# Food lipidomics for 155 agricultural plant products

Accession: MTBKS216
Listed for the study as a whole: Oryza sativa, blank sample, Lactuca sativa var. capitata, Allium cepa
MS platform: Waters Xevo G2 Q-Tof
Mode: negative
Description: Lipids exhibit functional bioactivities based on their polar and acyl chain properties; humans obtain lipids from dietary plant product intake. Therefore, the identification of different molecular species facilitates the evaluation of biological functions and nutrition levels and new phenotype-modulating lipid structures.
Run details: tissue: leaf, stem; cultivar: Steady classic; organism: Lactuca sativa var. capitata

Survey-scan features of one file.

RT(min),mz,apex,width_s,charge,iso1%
3.34,886.569,2.7e2,4,-,-
3.35,924.481,3.2e2,5,-,-
3.36,696.472,1.7e2,5,-,-
3.37,848.568,5.3e2,4,-,-
3.37,322.716,3.4e2,7,-,-
3.37,940.446,2.1e2,5,-,-
3.39,180.841,5.7e2,17,-,-
3.39,635.451,4.0e2,5,-,-
3.39,624.440,3.7e2,5,-,-
3.39,771.515,2.1e2,8,-,-
3.40,144.881,3.0e2,9,-,-
3.40,370.296,2.2e2,5,-,-
3.41,923.483,2.8e2,3,-,-
3.41,844.509,1.5e2,19,-,-
3.43,612.404,5.2e2,4,-,-
3.43,671.474,4.8e2,4,-,-
3.43,199.807,1.7e2,5,-,-
3.45,716.462,3.9e2,4,-,-
3.45,696.471,3.5e2,6,-,-
3.45,979.544,2.2e2,5,-,-
3.45,1001.568,2.0e2,9,-,-
3.46,834.503,2.4e2,5,-,-
3.47,803.418,3.1e2,5,-,-
3.48,800.551,7.1e2,9,-,-
3.48,106.040,2.6e2,4,-,-
3.48,1555.013,2.2e2,3,-,-
3.52,1511.974,2.0e2,11,-,-
3.52,655.445,1.7e2,8,-,-
3.55,1574.989,1.7e2,9,-,-
3.58,1533.972,5.6e2,14,-,-
3.58,886.365,2.4e2,7,-,-
3.61,911.580,6.0e2,14,-,-
3.63,693.455,5.1e2,13,-,-
3.66,1588.030,2.8e2,9,-,-
3.73,142.887,1.6e2,17,-,-
3.76,816.535,4.3e2,14,-,-
3.79,846.538,5.3e2,16,-,-
3.83,1459.989,5.6e2,14,-,-
3.83,765.535,4.4e2,16,-,-
3.83,857.539,3.5e2,10,-,-
3.83,847.526,2.5e2,13,-,-
3.83,873.549,1.8e2,18,-,-
3.90,697.472,6.8e2,6,1,27
3.90,109.037,4.3e2,8,-,-
3.93,1470.024,6.3e2,9,-,-
3.95,1490.030,4.2e2,13,-,-
3.95,1582.117,3.5e2,7,-,-
3.95,1478.033,2.3e2,13,-,-
3.99,1471.056,5.2e2,11,-,-
4.05,862.564,4.1e2,9,-,-
4.11,941.622,5.9e2,6,-,-
4.11,695.460,4.2e2,10,-,-
4.11,671.456,2.0e2,11,-,-
4.14,789.518,3.4e2,12,-,-
4.14,737.522,2.6e2,6,-,-
4.15,1556.114,6.1e2,5,-,-
4.15,852.580,1.8e2,19,-,-
4.20,1581.119,5.4e2,7,1,152
4.20,588.477,4.8e2,5,-,-
4.20,1490.066,2.0e2,4,-,-
4.21,951.489,2.6e2,10,-,-
4.21,616.496,1.6e2,12,-,-
4.24,975.626,3.9e2,7,-,-
4.26,1587.134,6.9e2,9,-,-
4.26,1466.066,6.1e2,7,-,-
4.29,846.569,3.4e2,7,-,-
4.31,918.635,6.0e2,6,-,-
4.31,769.564,5.9e2,9,-,-
4.31,1525.086,3.4e2,10,1,88
4.31,1586.141,3.1e2,15,-,-
4.31,1007.631,2.4e2,7,-,-
4.34,745.502,6.7e2,10,-,-
4.34,671.469,6.7e2,6,-,-
4.34,811.550,3.3e2,10,-,-
4.34,1443.029,2.6e2,11,-,-
4.34,136.054,1.7e2,8,-,-
4.35,187.941,2.1e2,16,-,-
4.36,1469.072,6.5e2,7,-,-
4.36,109.041,5.3e2,23,-,-
4.36,822.585,3.5e2,4,-,-
4.36,591.499,3.3e2,4,-,-
4.36,783.534,3.1e2,5,-,-
4.36,758.493,1.9e2,5,-,-
4.36,182.838,1.6e2,13,-,-
4.38,851.523,7.1e2,5,-,-
4.38,842.575,6.5e2,4,-,-
4.38,617.509,6.2e2,3,-,-
4.38,855.592,5.5e2,5,-,-
4.38,693.457,4.3e2,9,-,-
4.38,709.477,2.8e2,6,-,-
4.38,669.446,2.7e2,7,-,-
4.38,896.569,2.0e2,11,-,-
4.39,814.579,2.2e2,3,-,-
4.40,739.525,4.5e2,3,-,-
4.40,695.465,4.4e2,15,1,41
4.40,839.581,4.3e2,6,-,-
4.41,582.509,3.2e2,4,-,-
4.41,1006.655,1.9e2,7,-,-
4.41,148.053,1.8e2,4,-,-
4.42,982.526,4.1e2,4,-,-
4.42,924.514,2.2e2,6,-,-
4.42,925.511,2.0e2,5,-,-
4.44,993.534,4.2e2,11,-,-
4.46,1095.380,6.1e2,7,-,-
4.46,999.531,2.6e2,10,-,-
4.49,1018.527,5.7e2,7,-,-
4.49,197.810,5.5e2,7,-,-
4.49,984.528,1.8e2,8,-,-
4.49,1049.550,1.6e2,10,-,-
4.51,1039.493,3.5e2,4,-,-
4.51,1051.565,3.1e2,10,-,-
4.51,1022.518,2.8e2,7,-,-
4.51,975.533,2.7e2,11,-,-
4.51,144.883,1.9e2,11,-,-
4.53,815.549,5.8e2,10,-,-
4.53,1036.544,4.1e2,8,-,-
4.53,981.516,3.2e2,11,-,-
4.53,485.283,3.0e2,8,-,-
4.53,740.530,2.2e2,6,-,-
4.55,109.043,6.2e2,10,-,-
4.55,1050.535,3.8e2,6,-,-
4.55,1029.516,3.4e2,10,-,-
4.55,739.536,2.7e2,5,-,-
4.55,685.475,2.4e2,5,-,-
4.57,1015.523,4.5e2,6,-,-
4.57,1050.563,3.3e2,6,-,-
4.57,669.453,2.6e2,11,-,-
4.57,812.546,2.2e2,8,-,-
4.59,137.010,2.0e2,9,-,-
4.60,714.528,7.1e2,5,-,-
4.60,846.625,5.6e2,5,-,-
4.60,1590.126,4.5e2,5,-,-
4.60,476.387,4.0e2,4,-,-
4.60,961.563,2.6e2,4,-,-
4.60,601.522,2.5e2,5,-,-
4.60,187.941,2.0e2,6,-,-
4.60,1030.539,1.6e2,9,-,-
4.60,584.527,6.9e2,4,-,-
4.60,847.589,5.1e2,6,1,47
4.60,851.585,4.0e2,4,-,-
4.60,824.541,1.9e2,5,-,-
4.60,1530.125,1.9e2,2,-,-
4.60,1592.112,1.8e2,5,-,-
4.61,695.461,5.4e2,11,-,-
4.61,716.539,3.7e2,4,-,-
4.61,1590.162,2.7e2,7,-,-
4.61,136.055,2.3e2,5,-,-
4.61,868.621,2.1e2,7,-,-
4.62,820.560,6.9e2,6,-,-
4.62,851.599,6.4e2,4,1,31
4.62,109.039,4.7e2,5,-,-
4.62,821.574,4.4e2,7,-,-
4.62,670.454,1.8e2,6,-,-
4.63,696.461,4.4e2,4,-,-
4.63,868.596,3.3e2,5,-,-
4.63,713.510,1.9e2,4,-,-
4.64,860.593,3.5e2,3,-,-
4.64,669.441,2.8e2,6,-,-
4.64,691.426,2.1e2,9,-,-
4.64,148.051,2.0e2,2,-,-
4.65,1015.557,2.9e2,4,-,-
4.65,822.571,2.7e2,7,-,-
4.66,793.545,5.2e2,5,-,-
4.66,898.585,3.4e2,8,-,-
4.66,841.585,1.6e2,4,-,-
4.66,839.597,1.5e2,4,-,-
4.67,794.547,5.9e2,6,-,-
4.67,833.595,4.5e2,10,-,-
4.67,882.559,4.2e2,4,-,-
4.68,691.447,2.0e2,6,-,-
4.68,134.036,1.8e2,7,-,-
4.68,715.531,4.2e2,4,-,-
4.68,814.574,3.6e2,7,-,-
4.68,685.476,3.3e2,6,-,-
4.68,697.478,2.5e2,5,-,-
4.69,144.877,3.4e2,5,-,-
4.70,991.657,5.2e2,6,1,55
4.70,1015.531,3.2e2,5,-,-
4.70,1032.548,2.7e2,4,-,-
4.70,1037.530,2.0e2,5,-,-
4.70,688.567,1.8e2,4,-,-
4.70,322.716,1.6e2,6,-,-
4.72,976.541,5.9e2,5,-,-
4.72,996.522,4.0e2,10,-,-
4.72,1021.501,3.7e2,5,-,-
4.72,1025.532,2.6e2,6,-,-
4.72,999.507,2.5e2,5,-,-
4.73,197.805,6.3e2,5,-,-
4.73,199.803,5.8e2,3,-,-
4.73,1018.527,5.1e2,9,-,-
4.73,195.813,4.9e2,7,-,-
4.73,1020.519,4.6e2,6,1,61
4.73,1035.543,4.5e2,4,-,-
4.73,1023.545,2.8e2,5,-,-
4.74,980.506,4.1e2,3,-,-
4.74,952.688,3.9e2,3,-,-
4.74,1006.545,3.3e2,5,-,-
4.74,110.029,2.4e2,5,-,-
4.74,1039.539,2.3e2,5,-,-
4.76,806.596,2.9e2,6,-,-
4.77,1009.541,4.7e2,10,1,92
4.77,997.524,3.5e2,7,-,-
4.78,741.547,6.7e2,9,-,-
4.78,768.549,6.5e2,8,-,-
4.78,824.535,2.5e2,9,-,-
4.80,994.488,4.0e2,6,-,-
4.80,905.664,3.0e2,5,-,-
4.82,994.510,6.1e2,7,-,-
4.82,817.565,5.3e2,10,-,-
4.82,819.560,3.6e2,4,-,-
4.82,874.657,2.9e2,5,1,52
4.82,794.571,2.3e2,7,-,-
4.84,929.659,5.1e2,7,-,-
4.84,841.668,4.9e2,6,-,-
4.84,918.642,3.3e2,6,-,-
4.84,713.562,2.9e2,3,-,-
4.84,924.686,2.0e2,6,-,-
4.86,661.519,2.6e2,2,-,-
4.86,489.397,2.4e2,4,-,-
4.86,954.648,4.4e2,2,-,-
4.86,888.671,4.8e2,6,-,-
4.86,696.466,3.7e2,7,-,-
4.86,715.509,3.1e2,2,-,-
4.86,947.592,2.6e2,7,-,-
4.86,653.473,2.3e2,3,-,-
4.87,814.556,6.0e2,6,-,-
4.87,1007.636,3.2e2,1,-,-
4.87,857.629,3.0e2,2,-,-
4.87,137.012,2.3e2,3,-,-
4.87,691.438,1.8e2,10,-,-
4.87,652.477,1.7e2,4,-,-
4.87,938.624,6.8e2,2,-,-
4.87,820.577,5.4e2,5,-,-
4.87,106.044,2.3e2,2,-,-
4.88,693.451,6.9e2,7,1,55
4.88,792.519,3.8e2,1,-,-
4.88,144.882,3.0e2,4,-,-
4.88,846.578,2.7e2,2,-,-
4.88,182.840,2.2e2,11,-,-
4.88,661.501,3.6e2,3,-,-
4.88,662.525,3.4e2,4,-,-
4.88,651.476,3.3e2,3,-,-
4.88,320.720,3.2e2,11,-,-
4.88,652.492,1.8e2,3,-,-
4.88,679.480,3.6e2,8,-,-
4.88,1025.567,2.9e2,1,-,-
4.89,990.506,2.6e2,1,-,-
4.89,847.569,2.5e2,2,-,-
4.89,841.559,2.3e2,2,-,-
4.89,805.571,5.6e2,5,-,-
4.89,955.518,2.8e2,4,-,-
4.89,697.477,2.5e2,10,-,-
4.90,950.534,5.8e2,2,-,-
4.90,987.481,5.4e2,4,-,-
4.90,840.588,4.0e2,3,-,-
4.90,744.557,3.8e2,4,-,-
4.91,973.543,3.3e2,7,-,-
4.91,795.563,1.9e2,4,-,-
4.92,195.813,4.9e2,9,-,-
4.93,974.540,5.4e2,3,-,-
4.93,654.579,4.1e2,3,-,-
4.93,123.058,2.7e2,5,-,-
4.94,898.602,2.2e2,3,-,-
4.94,1005.520,2.1e2,4,-,-
4.95,912.669,4.0e2,3,-,-
4.95,644.543,1.9e2,5,-,-
4.95,381.376,1.8e2,4,-,-
4.96,768.559,4.6e2,3,-,-
4.96,844.643,3.4e2,2,1,69
4.96,199.806,3.3e2,7,-,-
4.96,121.035,2.9e2,3,-,-
4.96,638.582,2.4e2,3,-,-
4.96,485.284,1.9e2,2,-,-
4.96,970.540,6.4e2,3,-,-
4.96,988.483,6.0e2,5,-,-
4.96,1030.552,1.6e2,3,-,-
4.97,451.358,3.1e2,3,-,-
4.97,654.568,5.4e2,2,-,-
4.97,840.578,4.1e2,2,-,-
4.97,988.520,3.3e2,2,-,-
4.97,806.596,2.6e2,3,-,-
4.97,859.637,2.3e2,1,-,-
4.98,693.458,5.9e2,4,1,50
4.98,701.570,5.1e2,4,-,-
4.98,883.546,2.5e2,3,-,-
4.98,803.573,4.4e2,6,-,-
4.99,532.451,5.4e2,3,-,-
4.99,714.517,3.7e2,4,-,-
4.99,794.553,2.5e2,1,-,-
4.99,676.557,2.2e2,2,-,-
4.99,974.711,3.3e2,4,1,43
4.99,844.611,2.6e2,3,-,-
4.99,673.478,2.0e2,4,-,-
4.99,123.054,2.0e2,2,-,-
4.99,684.571,2.8e2,2,-,-
4.99,1006.502,2.6e2,3,1,66
4.99,822.572,2.2e2,2,-,-
4.99,977.523,2.1e2,2,-,-
4.99,886.673,1.6e2,3,-,-
4.99,1026.560,1.6e2,2,-,-
5.00,938.511,4.9e2,1,-,-
5.00,996.704,4.0e2,4,-,-
5.00,858.634,2.8e2,4,-,-
5.00,884.571,2.6e2,3,-,-
5.00,806.581,1.6e2,1,-,-
5.00,868.612,1.5e2,2,-,-
5.00,803.561,5.4e2,4,-,-
5.00,814.557,4.4e2,6,-,-
5.00,162.842,2.2e2,2,-,-
5.01,669.450,6.2e2,5,-,-
5.01,826.563,5.6e2,2,1,61
5.01,969.525,3.6e2,4,-,-
5.01,849.594,2.3e2,3,-,-
5.01,594.442,1.6e2,2,-,-
5.01,1100.706,2.4e2,2,-,-
5.01,768.560,3.9e2,2,-,-
5.01,106.042,2.0e2,1,-,-
5.01,685.480,1.8e2,1,-,-
5.01,692.451,1.5e2,2,-,-
5.02,805.585,4.2e2,5,-,-
5.02,893.672,3.8e2,3,-,-
5.02,121.039,1.8e2,2,-,-
5.02,755.561,1.5e2,2,-,-
5.02,912.686,3.8e2,2,-,-
5.02,672.482,3.7e2,3,-,-
5.02,701.554,2.0e2,2,-,-
5.02,137.008,1.6e2,1,-,-
5.03,1043.691,6.0e2,2,-,-
5.03,830.662,4.2e2,2,-,-
5.03,144.880,3.4e2,2,-,-
5.03,110.043,2.1e2,2,-,-
5.03,692.432,1.8e2,2,-,-
5.03,818.578,1.6e2,3,-,-
5.03,831.609,5.2e2,3,-,-
5.03,772.585,4.5e2,2,-,-
5.03,1005.497,2.4e2,2,-,-
5.04,913.684,4.4e2,3,-,-
5.04,824.564,4.2e2,3,-,-
5.04,938.534,2.4e2,1,-,-
5.04,148.055,2.1e2,1,-,-
5.04,150.067,1.7e2,2,-,-
5.04,1001.559,1.6e2,2,-,-
5.04,691.439,2.3e2,3,-,-
5.04,868.635,2.2e2,3,-,-
5.04,1033.654,2.0e2,2,-,-
5.04,942.656,4.8e2,3,-,-
5.04,142.885,2.0e2,4,-,-
5.05,917.681,4.2e2,2,-,-
5.05,890.648,2.9e2,3,-,-
5.05,782.567,2.7e2,1,-,-
5.05,199.806,2.0e2,1,-,-
5.05,124.055,1.7e2,2,-,-
5.05,809.601,1.5e2,2,-,-
5.05,956.538,4.5e2,2,-,-
5.05,566.406,3.8e2,3,-,-
5.05,197.814,2.5e2,2,-,-
5.05,829.570,2.4e2,2,-,-
5.05,946.497,1.7e2,3,-,-
5.06,767.546,4.2e2,2,-,-
5.06,673.476,3.7e2,4,-,-
5.06,637.501,3.0e2,1,-,-
5.06,485.279,2.0e2,4,-,-
5.06,944.503,4.2e2,4,-,-
5.06,629.478,2.8e2,4,-,-
5.06,827.554,2.8e2,3,-,-
5.07,831.597,3.1e2,7,-,-
5.07,134.037,2.8e2,3,-,-
5.08,945.498,3.7e2,5,-,-
5.08,884.550,2.6e2,2,-,-
5.08,136.051,1.5e2,2,-,-
5.08,627.479,4.8e2,2,-,-
5.08,628.482,3.8e2,2,-,-
5.08,797.571,3.8e2,3,-,-
5.09,162.840,3.4e2,2,-,-
5.09,566.414,3.0e2,3,-,-
5.09,694.450,3.9e2,3,-,-
5.09,996.527,3.7e2,3,-,-
5.09,1011.539,2.7e2,3,-,-
5.09,791.411,1.9e2,1,-,-
5.09,994.525,1.9e2,3,-,-
5.10,137.009,3.2e2,2,-,-
5.10,1003.561,2.6e2,4,-,-
5.10,796.593,3.8e2,4,-,-
5.10,142.879,2.4e2,2,-,-
5.10,868.549,2.2e2,2,-,-
5.10,697.483,3.7e2,2,-,-
5.10,846.637,3.1e2,2,-,-
5.11,596.454,7.0e2,3,1,33
5.11,826.565,6.3e2,4,-,-
5.11,534.466,6.3e2,2,-,-
5.11,627.480,4.9e2,2,-,-
5.11,896.612,3.6e2,2,1,70
5.11,824.554,3.3e2,2,-,-
5.11,972.534,3.3e2,3,-,-
5.11,106.041,2.5e2,4,-,-
5.11,637.516,2.3e2,3,-,-
5.11,631.426,1.6e2,3,-,-
5.11,841.576,1.5e2,2,-,-
5.11,862.658,6.2e2,2,-,-
5.11,696.470,5.7e2,5,-,-
